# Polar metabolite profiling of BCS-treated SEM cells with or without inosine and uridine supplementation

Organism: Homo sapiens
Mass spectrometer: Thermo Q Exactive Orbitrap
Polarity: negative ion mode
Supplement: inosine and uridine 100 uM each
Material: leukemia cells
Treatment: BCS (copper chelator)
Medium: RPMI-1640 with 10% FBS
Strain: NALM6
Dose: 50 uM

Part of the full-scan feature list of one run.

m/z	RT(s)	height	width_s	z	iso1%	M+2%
258.092	279	8.5e6	44	-	-	-
395.176	279	6.2e6	53	-	-	-
275.972	279	5.9e6	94	-	-	-
202.988	279	3.1e6	82	-	-	-
235.978	279	2.8e6	45	-	-	-
214.996	279	2.5e6	8	-	-	-
139.031	279	1.9e6	14	-	-	-
260.980	280	3.8e7	99	-	-	-
257.874	280	7.1e6	55	-	-	-
258.096	280	5.8e6	13	-	-	-
305.970	280	5.3e6	87	-	-	-
234.970	280	3.6e6	14	-	-	-
205.975	280	3.0e6	16	-	-	-
584.977	280	2.5e6	17	-	-	-
110.992	282	4.4e7	7	-	-	-
307.004	282	3.1e6	15	-	-	-
153.994	283	1.1e7	14	1	16	-
262.983	283	2.9e6	10	-	-	-
137.106	284	2.1e6	13	-	-	-
130.089	287	7.9e6	18	-	-	-
213.982	288	2.1e6	15	-	-	-
110.992	290	2.5e7	15	-	-	-
147.031	290	1.9e6	21	-	-	-
306.971	291	2.3e6	17	-	-	-
395.180	291	2.0e6	10	-	-	-
94.996	293	2.5e6	13	-	-	-
258.977	297	4.0e6	6	-	-	-
154.986	298	3.7e6	23	-	-	-
89.024	299	2.0e7	18	-	-	-
394.762	299	2.1e6	29	-	-	-
394.923	301	3.0e6	26	-	-	-
181.993	302	3.0e6	60	-	-	-
395.167	304	2.0e6	21	-	-	-
87.885	306	8.8e6	9	-	-	-
594.978	309	3.7e6	50	-	-	-
98.743	310	2.5e6	32	-	-	-
416.947	314	1.9e6	54	-	-	-
812.923	321	3.4e6	111	1	41	-
89.024	322	3.0e7	14	-	-	-
325.185	322	2.2e6	7	-	-	-
